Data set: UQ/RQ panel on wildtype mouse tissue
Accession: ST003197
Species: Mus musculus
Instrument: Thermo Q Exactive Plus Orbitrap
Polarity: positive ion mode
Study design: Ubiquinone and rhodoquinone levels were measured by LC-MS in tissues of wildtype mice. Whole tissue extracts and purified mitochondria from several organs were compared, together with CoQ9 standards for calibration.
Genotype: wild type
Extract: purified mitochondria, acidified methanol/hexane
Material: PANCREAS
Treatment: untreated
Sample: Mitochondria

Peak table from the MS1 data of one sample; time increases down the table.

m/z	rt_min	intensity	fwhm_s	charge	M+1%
907.615	0.16	7.4e4	8	-	-
878.562	0.17	4.0e4	3	1	57
781.569	0.17	2.6e4	6	-	-
927.535	0.17	2.4e4	1	-	-
796.567	0.17	2.3e4	7	-	-
872.571	0.18	2.7e4	26	-	-
878.572	0.18	4.1e4	2	-	-
775.534	0.18	3.3e4	3	-	-
881.595	0.18	2.5e4	2	-	-
891.444	0.19	3.2e4	1	-	-
804.566	0.21	2.6e4	10	-	-
834.243	0.21	3.0e4	7	-	-
815.683	0.21	5.1e4	4	-	-
775.553	0.21	2.6e4	1	-	-
815.706	0.22	5.0e4	1	-	-
927.759	0.23	3.4e4	2	-	-
892.460	0.24	2.9e4	5	-	-
882.500	0.24	2.3e4	10	-	-
739.538	0.25	2.3e4	12	-	-
817.675	0.25	4.2e4	2	-	-
772.616	0.25	2.4e4	7	-	-
775.534	0.26	3.2e4	9	-	-
929.580	0.26	3.3e4	1	-	-
875.489	0.26	3.1e4	12	-	-
881.512	0.26	2.7e4	9	-	-
703.568	0.27	2.5e4	10	-	-
929.596	0.27	3.1e4	2	-	-
891.471	0.28	3.0e4	3	-	-
878.568	0.28	4.7e4	5	-	-
930.586	0.28	2.2e4	2	-	-
815.705	0.28	5.1e4	2	-	-
927.532	0.29	2.4e4	3	-	-
781.568	0.30	2.5e4	10	-	-
820.586	0.30	2.2e4	12	-	-
928.605	0.30	5.2e4	10	-	-
817.673	0.30	4.2e4	5	-	-
764.499	0.31	4.0e4	1	-	-
929.589	0.31	3.4e4	4	-	-
927.525	0.32	2.8e4	11	-	-
731.539	0.32	3.3e4	11	-	-
939.479	0.32	2.2e4	10	-	-
731.555	0.32	3.0e4	2	-	-
892.475	0.32	2.8e4	2	-	-
930.588	0.33	2.2e4	5	-	-
748.631	0.33	2.4e4	2	-	-
944.480	0.34	3.0e4	10	-	-
835.626	0.34	2.6e4	1	-	-
881.595	0.34	2.8e4	9	-	-
775.555	0.34	2.6e4	2	-	-
815.682	0.35	5.0e4	8	-	-
892.460	0.35	2.8e4	3	-	-
834.243	0.35	2.7e4	10	-	-
927.753	0.36	3.9e4	11	-	-
945.482	0.36	2.2e4	13	-	-
891.470	0.37	2.9e4	6	-	-
804.563	0.38	2.6e4	5	-	-
807.574	0.38	2.4e4	6	-	-
708.499	0.38	2.3e4	2	-	-
878.562	0.39	4.3e4	7	-	-
771.558	0.39	2.3e4	1	-	-
930.588	0.40	2.3e4	2	-	-
834.511	0.40	2.4e4	3	-	-
892.478	0.40	3.0e4	2	-	-
881.595	0.41	3.0e4	2	-	-
929.595	0.41	2.8e4	1	-	-
881.511	0.41	2.3e4	1	-	-
933.538	0.42	2.7e4	2	-	-
890.616	0.44	4.8e4	14	-	-
852.543	0.44	2.3e4	2	-	-
861.522	0.44	3.1e4	2	-	-
878.568	0.45	4.6e4	7	-	-
774.550	0.46	6.1e4	22	-	-
631.556	0.46	2.8e4	9	-	-
907.613	0.47	8.3e4	17	-	-
890.602	0.47	5.8e4	5	-	-
845.601	0.47	2.8e4	5	-	-
778.557	0.47	4.8e4	4	-	-
775.533	0.47	4.1e4	2	-	-
672.524	0.47	3.1e4	3	-	-
885.749	0.47	2.9e4	2	-	-
898.730	0.47	2.4e4	4	-	-
887.709	0.47	2.2e4	1	-	-
880.612	0.47	8.3e4	27	-	-
772.604	0.47	7.2e4	3	-	-
804.554	0.47	6.1e4	4	-	-
807.580	0.47	5.8e4	3	-	-
796.569	0.47	5.7e4	4	1	40
952.772	0.47	4.9e4	3	1	64
634.452	0.47	4.2e4	4	1	65
800.555	0.47	2.6e4	4	-	-
774.600	0.48	7.9e4	3	-	-
813.676	0.48	7.9e4	5	-	-
826.575	0.48	5.8e4	3	1	45
854.584	0.48	4.3e4	10	-	-
678.475	0.48	4.1e4	5	-	-
755.548	0.48	4.1e4	4	-	-
820.594	0.48	4.0e4	4	-	-
886.754	0.48	3.8e4	3	-	-
644.498	0.48	3.2e4	3	-	-
858.726	0.48	2.7e4	1	1	39
